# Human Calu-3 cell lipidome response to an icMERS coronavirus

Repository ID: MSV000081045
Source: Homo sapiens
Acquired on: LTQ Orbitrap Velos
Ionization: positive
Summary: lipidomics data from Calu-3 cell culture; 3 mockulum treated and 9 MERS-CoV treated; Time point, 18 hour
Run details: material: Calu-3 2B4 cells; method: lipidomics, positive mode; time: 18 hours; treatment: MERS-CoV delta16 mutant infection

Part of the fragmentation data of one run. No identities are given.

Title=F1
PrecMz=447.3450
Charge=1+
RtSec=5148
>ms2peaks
85.053 = 27%
99.075 = 24%
141.075 = 91%
148.963 = 10%
289.115 = 100%
307.214 = 41%
387.228 = 4%
429.330 = 9%
431.142 = 6%

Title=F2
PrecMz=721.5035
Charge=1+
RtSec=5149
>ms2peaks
184.073 = 100%
185.077 = 6%
207.965 = 5%
219.812 = 5%
232.028 = 5%
235.222 = 5%
316.904 = 6%
400.997 = 11%
492.857 = 5%
603.779 = 5%

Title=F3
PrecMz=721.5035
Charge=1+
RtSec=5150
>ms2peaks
184.075 = 36%
636.433 = 23%
637.259 = 25%
639.329 = 30%
661.582 = 56%
662.873 = 29%
663.652 = 35%
702.837 = 58%
703.684 = 100%
704.648 = 35%

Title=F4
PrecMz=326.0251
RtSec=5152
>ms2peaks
223.978 = 4%
224.979 = 17%
266.006 = 44%
266.989 = 100%

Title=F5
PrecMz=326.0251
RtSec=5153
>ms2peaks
193.130 = 5%
237.219 = 6%
241.074 = 7%
266.069 = 100%
267.064 = 29%
268.101 = 11%
284.228 = 7%
307.296 = 39%
308.265 = 58%
309.221 = 16%

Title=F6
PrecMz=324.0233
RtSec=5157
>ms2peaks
222.976 = 24%
239.000 = 7%
264.003 = 44%
264.987 = 100%

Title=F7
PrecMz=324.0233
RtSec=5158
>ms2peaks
179.117 = 14%
239.028 = 23%
263.194 = 16%
264.078 = 71%
265.118 = 46%
266.058 = 15%
267.163 = 13%
305.243 = 67%
306.204 = 100%
307.250 = 24%

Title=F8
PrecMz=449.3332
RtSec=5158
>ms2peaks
99.998 = 40%
109.101 = 50%
149.024 = 55%
150.026 = 40%
179.027 = 100%
258.769 = 35%
266.987 = 45%
273.231 = 32%
346.976 = 37%
431.402 = 38%

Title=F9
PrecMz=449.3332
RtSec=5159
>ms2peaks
141.120 = 19%
142.134 = 16%
290.187 = 30%
291.233 = 25%
309.349 = 14%
367.157 = 24%
389.290 = 42%
391.244 = 23%
431.424 = 100%
432.390 = 24%

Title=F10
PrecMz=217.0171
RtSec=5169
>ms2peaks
59.064 = 7%
115.087 = 12%
155.058 = 33%
157.049 = 100%
173.040 = 38%
175.098 = 15%
176.000 = 9%
181.054 = 5%
199.107 = 56%
200.061 = 5%

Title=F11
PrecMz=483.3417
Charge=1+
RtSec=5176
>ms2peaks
301.287 = 20%
329.200 = 50%
343.202 = 45%
401.026 = 32%
409.277 = 25%
423.271 = 62%
425.272 = 43%
465.372 = 100%
466.325 = 36%
474.670 = 47%

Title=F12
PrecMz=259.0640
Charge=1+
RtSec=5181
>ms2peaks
156.899 = 47%
177.042 = 11%
185.157 = 8%
199.090 = 34%
203.101 = 8%
215.070 = 16%
217.039 = 100%
240.228 = 12%
241.152 = 61%
242.139 = 22%

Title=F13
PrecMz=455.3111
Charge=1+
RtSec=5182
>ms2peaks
315.236 = 44%
329.256 = 38%
367.232 = 24%
371.240 = 32%
372.942 = 69%
381.187 = 37%
395.214 = 85%
397.182 = 32%
437.233 = 100%
438.333 = 41%

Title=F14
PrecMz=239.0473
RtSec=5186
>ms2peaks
133.010 = 9%
178.056 = 7%
179.002 = 100%
181.060 = 8%
182.141 = 12%
195.016 = 41%
196.005 = 98%
197.008 = 59%
221.157 = 47%
222.142 = 12%

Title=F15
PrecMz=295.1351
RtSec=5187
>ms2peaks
123.077 = 7%
177.101 = 6%
178.958 = 16%
221.186 = 7%
235.116 = 24%
237.097 = 33%
239.143 = 7%
253.249 = 10%
277.230 = 100%
278.235 = 6%

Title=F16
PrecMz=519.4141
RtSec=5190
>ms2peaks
111.117 = 65%
145.150 = 65%
195.099 = 100%
198.097 = 55%
308.026 = 49%
374.951 = 58%
416.785 = 55%
459.281 = 55%

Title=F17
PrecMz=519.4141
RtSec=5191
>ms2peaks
433.952 = 17%
435.141 = 9%
437.262 = 19%
445.411 = 11%
459.260 = 36%
461.237 = 24%
475.387 = 12%
501.434 = 100%
502.329 = 23%
510.768 = 10%

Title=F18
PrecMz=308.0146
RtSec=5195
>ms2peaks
177.977 = 18%
248.082 = 31%
249.168 = 18%
250.250 = 18%
264.108 = 16%
265.134 = 15%
267.037 = 37%
289.153 = 43%
290.166 = 100%
291.202 = 36%

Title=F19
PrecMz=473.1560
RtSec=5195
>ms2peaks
103.075 = 7%
104.992 = 11%
123.041 = 5%
165.853 = 4%
195.036 = 66%
227.041 = 6%
237.083 = 40%
296.941 = 9%
361.156 = 28%
417.218 = 100%

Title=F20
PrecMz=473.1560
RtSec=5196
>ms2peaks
195.047 = 9%
237.047 = 100%
391.033 = 8%
413.243 = 18%
415.221 = 13%
417.236 = 85%
437.445 = 6%
454.335 = 11%
455.306 = 34%
456.262 = 9%

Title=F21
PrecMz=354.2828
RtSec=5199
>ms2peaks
102.990 = 100%
175.024 = 61%
267.056 = 7%
268.967 = 4%
271.933 = 3%
294.277 = 5%
296.221 = 4%
318.337 = 4%
336.302 = 27%
337.242 = 29%

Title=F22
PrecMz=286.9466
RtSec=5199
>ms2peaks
104.992 = 100%
177.068 = 7%

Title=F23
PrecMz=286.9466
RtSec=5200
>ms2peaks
104.936 = 100%
177.157 = 10%
205.069 = 28%
213.106 = 10%
227.102 = 23%
229.003 = 11%
245.145 = 6%
268.262 = 18%
269.208 = 36%
270.309 = 6%

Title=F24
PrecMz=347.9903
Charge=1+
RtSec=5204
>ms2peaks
263.045 = 17%
288.191 = 37%
289.322 = 24%
290.206 = 14%
304.237 = 19%
306.208 = 19%
312.293 = 13%
329.342 = 39%
330.276 = 100%
331.237 = 33%

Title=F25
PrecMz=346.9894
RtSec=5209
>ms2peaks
104.992 = 100%
109.101 = 27%
164.921 = 19%
184.986 = 26%
262.288 = 17%
285.180 = 28%
286.979 = 33%
319.297 = 19%
322.679 = 17%
345.071 = 20%

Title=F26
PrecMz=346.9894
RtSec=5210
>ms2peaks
186.971 = 23%
264.924 = 16%
276.251 = 17%
287.102 = 33%
289.093 = 38%
303.217 = 23%
304.840 = 43%
319.392 = 19%
329.328 = 100%
330.323 = 19%

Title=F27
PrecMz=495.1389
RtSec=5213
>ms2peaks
259.064 = 100%
383.140 = 8%
439.202 = 36%

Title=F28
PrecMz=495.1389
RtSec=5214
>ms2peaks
259.022 = 100%
383.226 = 5%
413.219 = 6%
435.243 = 10%
436.474 = 4%
437.410 = 4%
439.215 = 83%
476.466 = 7%
477.401 = 18%

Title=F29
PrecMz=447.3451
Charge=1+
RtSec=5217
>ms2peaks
85.034 = 26%
99.050 = 25%
141.004 = 86%
148.909 = 9%
289.053 = 100%
307.146 = 40%
387.192 = 3%
429.290 = 8%
431.179 = 8%

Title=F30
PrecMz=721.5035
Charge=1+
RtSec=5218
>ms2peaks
184.073 = 100%
185.076 = 13%
360.176 = 5%
400.997 = 16%
424.790 = 5%
533.123 = 6%
549.312 = 7%
574.963 = 6%
581.280 = 6%
621.219 = 5%

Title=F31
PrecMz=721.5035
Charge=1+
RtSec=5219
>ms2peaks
183.997 = 44%
597.602 = 28%
636.431 = 24%
637.196 = 25%
639.124 = 26%
661.516 = 72%
663.439 = 38%
702.680 = 31%
703.635 = 100%
704.602 = 32%

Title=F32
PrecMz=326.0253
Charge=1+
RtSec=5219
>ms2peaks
98.984 = 16%
153.070 = 9%
223.994 = 36%
224.979 = 100%
233.036 = 15%
249.974 = 15%
251.047 = 7%
266.005 = 11%
266.987 = 88%
267.012 = 12%

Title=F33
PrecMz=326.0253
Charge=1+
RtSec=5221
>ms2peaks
197.042 = 9%
244.930 = 26%
251.092 = 41%
266.220 = 14%
267.017 = 100%
267.959 = 8%
285.165 = 9%
308.273 = 10%
309.284 = 30%
310.249 = 8%

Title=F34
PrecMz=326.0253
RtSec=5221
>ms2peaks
223.978 = 4%
224.979 = 18%
266.005 = 46%
266.989 = 100%

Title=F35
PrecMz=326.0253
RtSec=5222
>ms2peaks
238.182 = 6%
251.243 = 8%
265.158 = 21%
266.102 = 100%
267.015 = 38%
268.210 = 7%
284.215 = 11%
307.287 = 42%
308.213 = 52%
309.289 = 19%

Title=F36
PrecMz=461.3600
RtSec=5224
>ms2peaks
138.000 = 7%
149.023 = 100%
170.931 = 7%
179.025 = 9%
214.957 = 8%
222.978 = 8%
238.998 = 8%
255.120 = 17%
401.255 = 8%
443.354 = 7%

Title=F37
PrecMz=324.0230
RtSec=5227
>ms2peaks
178.957 = 14%
235.191 = 15%
238.944 = 20%
263.162 = 29%
264.039 = 76%
265.103 = 47%
266.125 = 13%
305.264 = 74%
306.202 = 100%
307.217 = 31%

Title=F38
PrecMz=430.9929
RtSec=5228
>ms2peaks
98.984 = 100%
104.992 = 42%
149.045 = 4%
208.953 = 20%
210.950 = 7%
311.294 = 83%
312.298 = 14%
342.019 = 4%
343.015 = 11%
361.025 = 5%

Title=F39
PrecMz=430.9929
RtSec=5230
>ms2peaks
237.014 = 20%
311.262 = 100%
312.343 = 20%
318.890 = 51%
320.861 = 74%
342.972 = 29%
348.996 = 37%
371.220 = 20%
373.120 = 19%
413.302 = 55%

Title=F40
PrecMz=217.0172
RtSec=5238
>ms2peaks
111.018 = 7%
115.045 = 9%
155.047 = 59%
157.041 = 100%
158.042 = 13%
161.024 = 10%
173.068 = 57%
175.079 = 9%
180.079 = 7%
199.027 = 74%

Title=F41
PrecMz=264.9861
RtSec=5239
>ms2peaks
122.980 = 8%
137.078 = 5%
151.083 = 6%
163.139 = 8%
165.075 = 7%
205.068 = 12%
207.097 = 9%
246.165 = 12%
247.194 = 100%
248.185 = 6%

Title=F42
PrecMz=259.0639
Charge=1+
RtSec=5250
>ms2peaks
156.953 = 49%
174.097 = 15%
177.123 = 19%
201.199 = 10%
215.208 = 7%
217.077 = 100%
231.202 = 10%
240.232 = 16%
241.169 = 61%
242.172 = 21%

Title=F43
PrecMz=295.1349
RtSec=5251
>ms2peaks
123.034 = 9%
179.025 = 14%
207.163 = 11%
235.109 = 23%
237.140 = 32%
249.136 = 8%
253.298 = 11%
259.236 = 14%
277.222 = 100%
278.236 = 15%

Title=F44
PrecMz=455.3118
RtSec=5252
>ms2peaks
315.207 = 18%
329.246 = 21%
367.292 = 26%
371.118 = 17%
373.137 = 51%
381.191 = 19%
395.204 = 43%
397.235 = 32%
437.394 = 100%
438.408 = 16%

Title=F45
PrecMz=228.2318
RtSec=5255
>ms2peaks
128.045 = 93%
168.112 = 82%
170.200 = 52%
182.057 = 14%
186.089 = 40%
187.014 = 18%
193.185 = 16%
205.064 = 14%
210.128 = 100%
211.072 = 60%

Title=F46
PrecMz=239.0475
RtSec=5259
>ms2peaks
116.968 = 41%
117.971 = 17%
138.000 = 23%
162.000 = 12%
179.027 = 40%
180.995 = 14%
182.154 = 7%
195.036 = 43%
196.039 = 100%
197.041 = 42%

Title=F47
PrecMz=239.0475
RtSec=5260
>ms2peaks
133.039 = 6%
177.943 = 5%
178.987 = 92%
181.056 = 5%
182.189 = 15%
194.972 = 53%
195.977 = 100%
196.969 = 50%
221.136 = 36%
222.127 = 10%

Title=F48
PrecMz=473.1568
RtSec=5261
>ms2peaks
103.075 = 11%
104.992 = 12%
116.967 = 6%
150.010 = 4%
195.036 = 73%
201.074 = 4%
237.082 = 51%
296.943 = 12%
361.156 = 33%
417.219 = 100%

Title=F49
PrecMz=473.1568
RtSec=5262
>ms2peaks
195.041 = 10%
237.011 = 100%
385.273 = 5%
388.143 = 6%
391.174 = 10%
413.311 = 18%
415.238 = 12%
417.253 = 76%
455.398 = 30%
456.342 = 5%

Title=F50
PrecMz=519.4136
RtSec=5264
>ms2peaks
435.130 = 23%
437.143 = 15%
445.276 = 11%
459.288 = 45%
460.388 = 12%
461.292 = 30%
462.257 = 13%
483.517 = 11%
501.429 = 100%
502.509 = 23%

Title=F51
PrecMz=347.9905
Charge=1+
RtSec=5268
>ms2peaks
187.099 = 11%
261.267 = 11%
267.054 = 42%
289.136 = 51%
291.125 = 18%
303.344 = 14%
307.255 = 15%
330.105 = 22%
331.205 = 100%
332.234 = 25%

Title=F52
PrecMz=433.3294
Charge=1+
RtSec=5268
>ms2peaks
98.984 = 100%
104.992 = 51%
109.101 = 4%
149.023 = 36%
168.989 = 4%
186.995 = 61%
208.953 = 17%
210.950 = 21%
239.000 = 25%
415.373 = 5%

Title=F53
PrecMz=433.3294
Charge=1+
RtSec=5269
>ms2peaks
127.100 = 35%
141.074 = 45%
268.965 = 90%
275.103 = 72%
289.255 = 45%
320.930 = 52%
322.905 = 51%
373.298 = 50%
415.262 = 100%
416.239 = 36%

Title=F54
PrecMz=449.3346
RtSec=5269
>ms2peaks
109.101 = 57%
138.000 = 64%
149.023 = 84%
150.026 = 90%
179.027 = 97%
205.964 = 58%
266.987 = 100%
355.299 = 60%
431.399 = 85%
431.444 = 60%

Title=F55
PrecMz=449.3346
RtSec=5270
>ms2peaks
141.087 = 25%
142.042 = 22%
290.247 = 24%
291.156 = 30%
309.175 = 17%
367.100 = 17%
389.220 = 38%
391.177 = 29%
431.495 = 100%
432.358 = 30%

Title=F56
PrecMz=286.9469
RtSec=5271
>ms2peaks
104.937 = 100%
155.002 = 8%
205.041 = 23%
213.081 = 7%
227.026 = 19%
228.985 = 14%
245.215 = 10%
268.233 = 15%
269.213 = 26%
270.118 = 14%

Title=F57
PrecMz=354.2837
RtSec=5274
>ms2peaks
102.986 = 100%
175.029 = 51%
267.044 = 5%
268.978 = 3%
295.228 = 4%
296.243 = 5%
336.246 = 24%
337.274 = 33%

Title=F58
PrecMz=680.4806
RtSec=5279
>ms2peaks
595.300 = 41%
599.266 = 13%
620.496 = 45%
621.499 = 13%
622.435 = 18%
623.460 = 16%
624.507 = 24%
644.547 = 16%
662.601 = 100%
663.527 = 55%

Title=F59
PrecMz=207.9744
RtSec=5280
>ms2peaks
148.094 = 20%
151.147 = 20%
163.091 = 16%
164.106 = 15%
165.116 = 62%
166.046 = 75%
166.990 = 25%
189.193 = 31%
190.080 = 69%
191.072 = 100%

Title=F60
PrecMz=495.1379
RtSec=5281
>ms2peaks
259.065 = 100%
327.078 = 12%
383.140 = 40%
439.203 = 60%

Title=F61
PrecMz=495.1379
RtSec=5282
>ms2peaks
259.069 = 100%
383.227 = 4%
413.351 = 6%
435.341 = 10%
439.222 = 77%
476.464 = 8%
477.415 = 21%

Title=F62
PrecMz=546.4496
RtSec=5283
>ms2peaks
447.447 = 23%
460.885 = 16%
462.217 = 12%
465.288 = 10%
486.265 = 16%
487.127 = 10%
488.384 = 17%
489.430 = 10%
528.528 = 44%
529.459 = 100%

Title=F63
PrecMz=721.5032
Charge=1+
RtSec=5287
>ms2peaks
100.120 = 5%
168.138 = 5%
184.073 = 100%
184.989 = 6%
185.077 = 10%
273.998 = 5%
326.970 = 6%
400.996 = 21%
410.734 = 6%

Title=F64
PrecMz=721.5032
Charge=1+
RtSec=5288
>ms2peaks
633.661 = 27%
636.288 = 25%
639.479 = 30%
660.816 = 27%
661.573 = 78%
662.611 = 31%
663.612 = 49%
702.692 = 48%
703.699 = 100%
704.729 = 32%

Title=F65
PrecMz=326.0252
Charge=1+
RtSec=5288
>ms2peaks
98.984 = 17%
153.070 = 10%
223.994 = 37%
224.979 = 100%
233.036 = 16%
249.974 = 12%
251.047 = 7%
266.005 = 11%
266.987 = 87%
267.012 = 12%

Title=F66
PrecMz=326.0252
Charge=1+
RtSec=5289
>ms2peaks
137.034 = 13%
197.009 = 8%
244.993 = 15%
250.904 = 40%
253.188 = 8%
267.075 = 100%
269.095 = 9%
285.170 = 10%
308.208 = 10%
309.259 = 38%

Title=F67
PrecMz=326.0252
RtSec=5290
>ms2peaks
223.978 = 4%
224.979 = 18%
266.005 = 45%
266.989 = 100%

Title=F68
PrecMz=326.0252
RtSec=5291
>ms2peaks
193.039 = 7%
237.200 = 7%
241.092 = 7%
265.210 = 14%
265.955 = 100%
267.013 = 28%
284.163 = 8%
307.290 = 38%
308.196 = 39%
309.243 = 11%

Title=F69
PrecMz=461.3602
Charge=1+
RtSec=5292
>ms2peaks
104.992 = 8%
135.116 = 8%
149.023 = 100%
181.083 = 10%
222.975 = 14%
255.120 = 9%
329.195 = 10%
387.174 = 8%
443.391 = 7%
461.354 = 64%

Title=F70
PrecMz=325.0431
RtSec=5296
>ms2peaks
237.134 = 9%
243.000 = 15%
263.160 = 10%
264.966 = 100%
265.985 = 19%
267.059 = 20%
283.206 = 11%
289.304 = 13%
306.232 = 22%
307.209 = 90%

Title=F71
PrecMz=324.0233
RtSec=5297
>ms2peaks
222.976 = 40%
239.000 = 5%
264.003 = 41%
264.987 = 100%

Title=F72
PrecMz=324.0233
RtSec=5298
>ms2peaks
179.024 = 14%
238.992 = 24%
263.219 = 24%
264.056 = 71%
265.033 = 46%
266.071 = 18%
281.200 = 13%
305.237 = 69%
306.249 = 100%
307.220 = 39%

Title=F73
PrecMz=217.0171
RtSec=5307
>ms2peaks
147.155 = 10%
154.993 = 29%
156.973 = 100%
157.961 = 9%
173.035 = 60%
175.000 = 17%
176.028 = 6%
189.162 = 7%
198.137 = 4%
199.120 = 49%

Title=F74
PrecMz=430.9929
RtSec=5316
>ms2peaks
98.984 = 100%
104.992 = 66%
208.953 = 49%
210.950 = 21%
311.294 = 74%
312.297 = 12%
320.918 = 9%
341.018 = 5%
343.016 = 18%
361.026 = 10%

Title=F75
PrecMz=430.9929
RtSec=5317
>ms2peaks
311.308 = 100%
312.300 = 20%
318.950 = 30%
320.934 = 64%
343.079 = 31%
349.016 = 34%
371.220 = 19%
373.234 = 18%
412.455 = 31%
413.416 = 38%

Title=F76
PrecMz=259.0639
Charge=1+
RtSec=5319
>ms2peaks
156.839 = 67%
174.046 = 10%
177.066 = 13%
185.033 = 9%
199.126 = 20%
201.191 = 13%
215.087 = 12%
216.991 = 100%
239.924 = 12%
241.141 = 86%

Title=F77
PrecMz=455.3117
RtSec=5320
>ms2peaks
329.145 = 41%
367.283 = 41%
369.982 = 40%
371.127 = 45%
373.095 = 73%
381.262 = 32%
395.099 = 88%
397.194 = 40%
437.338 = 100%
438.399 = 45%

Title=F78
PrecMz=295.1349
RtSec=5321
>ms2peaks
176.997 = 12%
179.074 = 17%
207.077 = 15%
235.182 = 26%
237.062 = 36%
249.187 = 13%
253.072 = 11%
259.265 = 10%
277.203 = 100%
278.227 = 20%

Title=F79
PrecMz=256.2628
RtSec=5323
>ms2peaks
137.071 = 9%
172.133 = 8%
196.026 = 32%
197.127 = 9%
199.033 = 12%
210.268 = 12%
214.113 = 17%
220.211 = 19%
238.186 = 100%
239.212 = 63%

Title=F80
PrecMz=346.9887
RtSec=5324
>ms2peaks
104.992 = 100%
112.955 = 13%
186.995 = 19%
193.074 = 14%
286.980 = 40%
319.298 = 21%

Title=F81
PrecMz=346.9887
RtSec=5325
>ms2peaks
187.010 = 40%
247.223 = 15%
265.117 = 25%
285.292 = 15%
286.989 = 58%
289.167 = 32%
311.323 = 19%
328.213 = 45%
329.298 = 100%
330.248 = 22%

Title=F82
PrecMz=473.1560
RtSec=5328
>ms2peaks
103.075 = 12%
104.992 = 6%
116.968 = 5%
195.036 = 68%
237.083 = 40%
296.942 = 8%
320.955 = 6%
361.157 = 33%
399.199 = 7%
417.218 = 100%

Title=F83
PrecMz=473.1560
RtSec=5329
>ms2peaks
195.065 = 9%
236.993 = 100%
391.009 = 11%
411.482 = 6%
413.221 = 19%
415.321 = 9%
417.176 = 91%
454.364 = 12%
455.343 = 31%
456.297 = 11%

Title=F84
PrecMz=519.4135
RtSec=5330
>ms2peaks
387.280 = 11%
432.959 = 8%
437.317 = 17%
445.346 = 9%
459.394 = 42%
461.348 = 27%
475.371 = 13%
483.523 = 11%
501.462 = 100%
502.443 = 22%

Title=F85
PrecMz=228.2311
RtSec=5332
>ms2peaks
128.018 = 76%
142.009 = 13%
168.005 = 71%
170.133 = 38%
186.051 = 31%
187.004 = 30%
192.247 = 24%
193.249 = 11%
210.207 = 100%
211.155 = 82%

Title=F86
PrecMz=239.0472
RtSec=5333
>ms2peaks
116.968 = 100%
117.971 = 46%
138.000 = 41%
162.000 = 15%
179.027 = 9%
180.995 = 19%
182.154 = 10%
195.036 = 19%
196.039 = 45%
197.041 = 18%

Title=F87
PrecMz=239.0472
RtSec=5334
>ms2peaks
124.106 = 5%
133.067 = 5%
178.210 = 5%
179.012 = 85%
182.135 = 12%
195.009 = 42%
196.052 = 100%
197.045 = 59%
221.158 = 41%
222.256 = 6%

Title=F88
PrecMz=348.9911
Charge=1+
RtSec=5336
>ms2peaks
123.037 = 16%
186.977 = 15%
266.952 = 38%
289.157 = 20%
291.138 = 21%
305.126 = 12%
313.179 = 10%
330.344 = 16%
331.339 = 100%
332.202 = 12%

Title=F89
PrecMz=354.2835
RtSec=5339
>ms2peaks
103.026 = 100%
175.078 = 56%
269.096 = 4%
294.192 = 8%
295.186 = 4%
296.135 = 3%
336.304 = 19%
337.238 = 27%

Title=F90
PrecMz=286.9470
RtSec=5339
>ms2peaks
104.992 = 100%
177.067 = 9%

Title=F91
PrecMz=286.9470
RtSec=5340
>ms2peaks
105.019 = 100%
177.204 = 7%
204.970 = 9%
227.095 = 20%
228.908 = 18%
244.101 = 18%
245.113 = 11%
268.317 = 11%
269.233 = 30%
270.200 = 15%

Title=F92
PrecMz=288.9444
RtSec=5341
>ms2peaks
104.992 = 100%
106.086 = 46%
116.908 = 4%
172.972 = 14%
174.915 = 11%
227.201 = 26%
228.203 = 4%
243.174 = 3%

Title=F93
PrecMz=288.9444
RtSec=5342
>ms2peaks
104.934 = 73%
106.047 = 100%
228.204 = 28%
229.110 = 29%
231.167 = 22%
246.191 = 12%
247.145 = 13%
270.291 = 34%
271.276 = 60%
272.275 = 18%

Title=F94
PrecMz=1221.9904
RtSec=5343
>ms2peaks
1081.987 = 31%
1104.663 = 38%
1134.075 = 29%
1137.550 = 46%
1148.031 = 33%
1161.900 = 77%
1164.050 = 42%
1204.390 = 100%
1205.757 = 49%
1213.257 = 30%

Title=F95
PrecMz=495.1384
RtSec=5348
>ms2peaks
259.065 = 100%
383.140 = 8%
439.203 = 33%

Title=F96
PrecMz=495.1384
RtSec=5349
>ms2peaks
259.001 = 100%
383.148 = 4%
413.251 = 6%
435.348 = 11%
437.312 = 5%
439.212 = 75%
476.387 = 10%
477.381 = 17%

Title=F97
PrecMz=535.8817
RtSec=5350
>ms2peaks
149.045 = 13%
281.051 = 30%
299.061 = 17%
302.908 = 22%
304.905 = 11%
320.918 = 18%
358.843 = 20%
415.036 = 12%
417.856 = 100%
476.869 = 75%

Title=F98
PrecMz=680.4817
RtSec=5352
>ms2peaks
595.300 = 16%
596.353 = 13%
620.435 = 22%
622.625 = 19%
623.546 = 12%
624.444 = 29%
635.989 = 11%
644.209 = 13%
662.469 = 100%
663.582 = 46%

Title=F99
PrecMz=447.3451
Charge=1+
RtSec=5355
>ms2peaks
85.036 = 26%
99.027 = 21%
141.018 = 86%
148.917 = 8%
289.066 = 100%
307.152 = 40%
429.370 = 8%
431.120 = 5%

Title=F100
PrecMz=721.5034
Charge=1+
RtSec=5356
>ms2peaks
102.907 = 6%
184.073 = 100%
185.077 = 10%
191.032 = 6%
207.961 = 6%
400.995 = 16%
448.342 = 6%
454.790 = 7%
473.805 = 7%
710.969 = 8%

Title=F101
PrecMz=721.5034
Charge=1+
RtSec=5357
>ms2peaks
184.074 = 19%
636.474 = 24%
637.324 = 17%
639.396 = 20%
661.296 = 67%
663.501 = 28%
685.542 = 20%
702.692 = 34%
703.619 = 100%
704.516 = 34%

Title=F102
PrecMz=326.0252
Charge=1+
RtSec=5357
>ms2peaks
98.984 = 15%
153.070 = 10%
223.994 = 34%
224.979 = 100%
233.036 = 16%
249.974 = 12%
251.047 = 7%
266.005 = 12%
266.987 = 94%
267.012 = 11%

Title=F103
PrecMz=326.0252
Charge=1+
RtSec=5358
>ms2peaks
133.044 = 9%
137.038 = 7%
197.067 = 14%
245.027 = 22%
250.938 = 44%
253.189 = 9%
266.973 = 100%
285.198 = 10%
308.318 = 11%
309.185 = 35%

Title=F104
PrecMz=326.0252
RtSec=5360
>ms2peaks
193.045 = 8%
240.948 = 8%
244.064 = 10%
265.079 = 14%
265.949 = 100%
266.984 = 37%
284.133 = 9%
307.291 = 37%
308.226 = 43%
309.169 = 21%

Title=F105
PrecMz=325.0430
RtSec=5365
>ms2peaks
193.163 = 11%
242.989 = 10%
251.233 = 12%
263.325 = 11%
265.034 = 95%
266.081 = 19%
267.142 = 25%
283.279 = 10%
306.215 = 20%
307.240 = 100%

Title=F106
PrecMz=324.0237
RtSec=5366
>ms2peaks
179.049 = 14%
239.026 = 21%
263.013 = 29%
264.099 = 61%
265.053 = 42%
265.994 = 17%
282.072 = 13%
305.211 = 89%
306.206 = 100%
307.164 = 31%

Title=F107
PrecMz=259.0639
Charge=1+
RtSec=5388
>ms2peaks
156.944 = 32%
173.903 = 8%
177.054 = 14%
198.162 = 9%
199.052 = 21%
201.186 = 12%
217.006 = 100%
240.148 = 20%
241.187 = 39%
242.170 = 10%

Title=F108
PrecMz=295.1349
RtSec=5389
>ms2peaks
179.137 = 12%
207.162 = 12%
221.195 = 9%
235.134 = 22%
237.062 = 36%
249.226 = 8%
259.197 = 9%
267.295 = 10%
277.280 = 100%
278.234 = 14%

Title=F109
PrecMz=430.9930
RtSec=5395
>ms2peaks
98.984 = 100%
104.992 = 66%
208.953 = 49%
210.950 = 23%
311.294 = 69%
312.297 = 14%
320.918 = 9%
342.018 = 8%
343.014 = 20%
361.026 = 12%

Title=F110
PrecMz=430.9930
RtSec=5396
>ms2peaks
208.885 = 16%
311.230 = 100%
312.221 = 24%
318.926 = 44%
320.913 = 70%
343.103 = 35%
348.954 = 39%
371.198 = 23%
373.079 = 18%
413.309 = 49%

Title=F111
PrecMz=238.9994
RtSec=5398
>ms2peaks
116.968 = 34%
117.971 = 16%
138.000 = 9%
162.000 = 4%
179.027 = 14%
180.995 = 6%
195.036 = 49%
196.039 = 100%
197.041 = 15%
239.000 = 28%

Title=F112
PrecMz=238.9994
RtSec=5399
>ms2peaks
132.978 = 3%
179.032 = 41%
182.214 = 5%
195.030 = 49%
196.033 = 100%
197.025 = 24%
220.201 = 3%
221.156 = 19%
222.222 = 6%

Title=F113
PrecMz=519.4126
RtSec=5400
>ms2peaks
433.971 = 21%
437.265 = 26%
459.199 = 52%
460.285 = 11%
461.370 = 22%
475.344 = 10%
477.356 = 15%
501.458 = 100%
502.577 = 21%
510.299 = 10%

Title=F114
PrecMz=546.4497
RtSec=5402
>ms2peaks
447.392 = 21%
461.145 = 11%
465.069 = 10%
485.353 = 7%
486.272 = 21%
487.269 = 12%
488.318 = 11%
503.535 = 8%
528.325 = 51%
529.350 = 100%
